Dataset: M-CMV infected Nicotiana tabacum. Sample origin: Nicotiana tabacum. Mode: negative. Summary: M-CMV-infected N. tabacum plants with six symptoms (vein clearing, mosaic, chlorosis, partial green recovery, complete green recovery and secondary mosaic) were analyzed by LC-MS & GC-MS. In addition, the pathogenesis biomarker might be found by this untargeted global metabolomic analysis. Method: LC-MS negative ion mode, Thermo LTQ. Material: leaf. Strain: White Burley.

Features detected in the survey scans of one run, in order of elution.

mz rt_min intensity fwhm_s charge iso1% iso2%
567.0 4.92 7.3e2 3 - - -
503.4 4.93 4.9e3 3 1 31 -
521.0 4.93 2.6e3 4 - - -
877.2 4.93 2.1e3 2 - - -
759.4 4.93 1.5e3 4 - - -
456.6 4.93 1.5e3 5 - - -
546.6 4.93 1.4e3 4 - - -
591.1 4.93 1.2e3 5 1 42 -
901.0 4.93 9.7e2 5 - - -
539.1 4.93 8.1e2 10 - - -
683.5 4.93 7.3e2 12 - - -
251.9 4.94 8.5e2 4 - - -
600.6 4.94 7.9e2 5 - - -
307.3 4.94 4.4e3 2 - - -
801.4 4.94 3.9e3 1 1 51 -
321.2 4.94 2.0e3 2 - - -
401.2 4.94 1.9e3 3 - - -
388.6 4.94 1.0e3 8 - - -
923.8 4.94 9.7e2 4 - - -
805.4 4.94 9.4e2 3 - - -
670.5 4.94 8.3e2 10 - - -
457.4 4.94 8.0e2 3 - - -
755.3 4.94 7.7e2 5 - - -
715.0 4.95 3.0e3 3 - - -
337.3 4.95 2.2e3 5 - - -
518.6 4.95 1.4e3 6 - - -
344.4 4.95 1.0e3 5 - - -
687.1 4.95 9.3e2 5 - - -
363.3 4.95 9.0e2 3 - - -
358.5 4.95 8.7e2 3 - - -
492.5 4.95 8.1e2 13 - - -
845.3 4.95 8.0e2 3 - - -
743.6 4.95 7.3e2 12 - - -
902.0 4.95 7.3e2 5 - - -
258.7 4.95 7.2e2 3 - - -
412.3 4.95 7.2e2 4 - - -
263.2 4.96 5.7e3 2 - - -
519.2 4.96 2.6e3 5 1 37 -
689.5 4.96 1.3e3 10 - - -
944.6 4.96 1.2e3 2 - - -
775.4 4.96 1.2e3 4 - - -
578.9 4.96 8.7e2 8 - - -
605.2 4.96 7.3e2 5 - - -
211.1 4.97 3.6e3 2 - - -
264.4 4.97 2.5e3 5 - - -
238.3 4.97 1.4e3 5 - - -
985.1 4.97 1.1e3 4 - - -
813.5 4.97 9.3e2 8 - - -
748.6 4.97 7.9e2 6 - - -
817.6 4.98 2.0e3 2 - - -
591.4 4.98 1.2e3 3 - - -
681.3 4.98 9.5e2 3 - - -
548.7 4.98 9.1e2 10 - - -
692.7 4.98 8.4e2 5 - - -
452.9 4.98 7.7e2 3 - - -
471.2 4.98 7.4e2 3 - - -
144.2 4.98 5.2e3 24 - - -
984.6 4.98 1.4e3 3 - - -
551.4 4.98 1.4e3 3 - - -
525.4 4.98 1.0e3 12 - - -
581.4 4.98 8.7e2 7 - - -
419.2 4.98 7.9e2 3 - - -
510.5 4.98 7.9e2 6 - - -
635.3 4.98 7.4e2 3 - - -
250.5 4.99 3.5e3 2 - - -
557.4 4.99 2.4e3 3 - - -
563.3 4.99 1.6e3 2 - - -
515.4 4.99 1.4e3 6 - - -
416.8 4.99 1.1e3 5 - - -
705.5 4.99 1.1e3 3 - - -
904.1 4.99 9.9e2 4 - - -
586.5 4.99 7.6e2 6 - - -
307.3 5.00 4.3e3 2 - - -
236.1 5.00 2.1e3 2 - - -
559.5 5.00 1.8e3 4 - - -
595.6 5.00 1.3e3 3 - - -
371.4 5.00 1.2e3 3 - - -
369.3 5.00 1.1e3 14 - - -
706.9 5.00 1.1e3 4 - - -
930.6 5.00 9.4e2 2 - - -
502.4 5.00 9.4e2 7 - - -
396.6 5.00 8.7e2 7 - - -
886.4 5.00 8.2e2 3 - - -
566.1 5.00 7.9e2 6 - - -
228.9 5.01 5.7e3 42 - - -
699.3 5.01 3.3e3 2 1 54 -
357.0 5.01 2.4e3 7 - - -
833.5 5.01 2.2e3 3 - - -
694.9 5.01 8.7e2 5 - - -
884.7 5.01 8.1e2 8 - - -
630.5 5.01 1.1e3 8 - - -
649.5 5.01 9.3e2 8 - - -
513.3 5.01 7.3e2 6 - - -
364.5 5.02 1.5e3 3 - - -
652.6 5.02 1.0e3 13 - - -
817.1 5.02 9.5e2 3 - - -
544.7 5.02 8.5e2 5 - - -
666.3 5.02 7.6e2 6 - - -
467.3 5.02 7.4e2 4 - - -
381.1 5.03 4.3e3 4 - - -
